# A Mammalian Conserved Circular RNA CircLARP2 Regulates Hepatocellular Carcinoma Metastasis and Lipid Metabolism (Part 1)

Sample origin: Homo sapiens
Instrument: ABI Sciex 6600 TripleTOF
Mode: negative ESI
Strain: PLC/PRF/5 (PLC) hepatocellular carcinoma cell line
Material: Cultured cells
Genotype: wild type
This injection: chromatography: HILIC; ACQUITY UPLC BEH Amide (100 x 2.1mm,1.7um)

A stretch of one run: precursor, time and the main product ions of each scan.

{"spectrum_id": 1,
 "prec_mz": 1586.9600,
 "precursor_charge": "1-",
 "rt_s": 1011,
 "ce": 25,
 "mass_to_charge": [281.2494,1450.9633,503.3644,1548.1107,95.1747,238.8815,95.5974,124.0840,113.3367,188.0722,84.5723,77.3767],
 "RelativeIntensity": [100,78,56,49,46,46,43,41,40,39,39,38]}

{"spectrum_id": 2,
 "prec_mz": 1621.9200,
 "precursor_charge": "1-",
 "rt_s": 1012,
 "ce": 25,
 "mass_to_charge": [1157.6302,1461.5131,319.0660,429.1908,124.8496,217.8447,84.7676,139.3798,134.3854],
 "RelativeIntensity": [100,93,88,85,83,79,79,70,70]}

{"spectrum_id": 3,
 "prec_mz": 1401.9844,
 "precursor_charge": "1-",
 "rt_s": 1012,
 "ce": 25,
 "mass_to_charge": [281.2495,255.2337,152.9955,253.2181,78.9582,391.2267,389.2110,673.4836,671.4684,1401.9812,417.2430,407.2221,409.2379,279.2341,96.9689,227.2020,435.2520,645.4505,699.4993,254.2213,807.4565,283.2650],
 "RelativeIntensity": [100,86,81,73,48,30,28,26,25,20,20,11,11,7,6,6,6,5,4,4,3,3]}

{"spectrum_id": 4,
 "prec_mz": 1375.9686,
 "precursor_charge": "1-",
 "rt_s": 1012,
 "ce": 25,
 "mass_to_charge": [255.2337,152.9955,281.2497,391.2273,78.9582,253.2176,227.2019,673.4834,645.4504,1375.9817,409.2371,417.2447,363.1965,301.9489,389.2112,267.0145,781.4437,96.9683,120.9788],
 "RelativeIntensity": [100,55,55,36,30,29,27,24,19,19,12,12,8,8,7,5,4,4,3]}

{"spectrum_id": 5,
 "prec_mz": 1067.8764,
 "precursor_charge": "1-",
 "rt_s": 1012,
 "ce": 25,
 "mass_to_charge": [1007.8559,168.0434,255.2338,826.0399],
 "RelativeIntensity": [100,46,34,27]}

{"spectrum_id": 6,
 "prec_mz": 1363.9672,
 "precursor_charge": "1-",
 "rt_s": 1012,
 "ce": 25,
 "mass_to_charge": [255.2344,241.2163,214.9205,391.2293,152.9957,410.4299,538.0241,78.9581,535.8472,124.9574,445.1840,919.8871],
 "RelativeIntensity": [100,51,48,40,34,33,33,32,30,29,29,28]}

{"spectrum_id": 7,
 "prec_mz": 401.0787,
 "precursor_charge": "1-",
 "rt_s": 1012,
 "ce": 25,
 "mass_to_charge": [331.1107,357.0895,215.1604,313.1008,112.9850,105.8542,87.0177],
 "RelativeIntensity": [100,74,68,64,33,32,26]}

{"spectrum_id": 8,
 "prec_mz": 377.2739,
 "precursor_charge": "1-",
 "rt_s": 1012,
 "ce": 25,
 "mass_to_charge": [215.0229,198.7870,251.9113,226.4907,186.7077,82.4886,110.2429],
 "RelativeIntensity": [100,54,53,53,52,48,47]}

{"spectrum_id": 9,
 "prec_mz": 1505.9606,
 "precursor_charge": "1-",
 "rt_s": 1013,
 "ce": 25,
 "mass_to_charge": [281.2497,152.9957,255.2333,1437.9708,253.2184,231.4677,1036.8290,267.2347,165.2520,140.5243,442.8828,79.8584,119.9018],
 "RelativeIntensity": [100,56,30,29,20,19,17,17,17,17,16,15,14]}

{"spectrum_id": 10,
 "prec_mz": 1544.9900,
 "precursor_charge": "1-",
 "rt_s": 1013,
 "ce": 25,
 "mass_to_charge": [281.2501,279.2326,1476.9977,152.9952,282.2530,779.8518,736.1020,109.3869,198.0808,1080.1013,1076.0671,241.1605,1031.9381,646.8361,106.6817,288.6892,138.1374,239.5731,281.8918,134.1434,150.0941,119.0174],
 "RelativeIntensity": [100,42,36,35,34,25,25,24,23,22,22,22,22,22,21,21,20,20,20,19,19,19]}

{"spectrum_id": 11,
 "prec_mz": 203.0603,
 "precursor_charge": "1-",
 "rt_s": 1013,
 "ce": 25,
 "mass_to_charge": [161.0129,203.0606,114.9379,118.9657,160.8925,158.9977,156.9988,99.9250,158.8933,115.9199,86.1180],
 "RelativeIntensity": [100,25,13,11,10,7,5,4,3,3,3]}

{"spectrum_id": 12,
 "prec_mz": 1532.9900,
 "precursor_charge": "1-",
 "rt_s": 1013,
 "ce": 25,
 "mass_to_charge": [281.2487,1464.9951,152.9959,301.9507,267.2346,139.8554,166.4974,945.9427,331.6834,518.3099,347.9531,77.8242,79.5607,128.8552,159.0110],
 "RelativeIntensity": [100,65,39,34,25,21,21,20,20,19,19,18,16,16,16]}
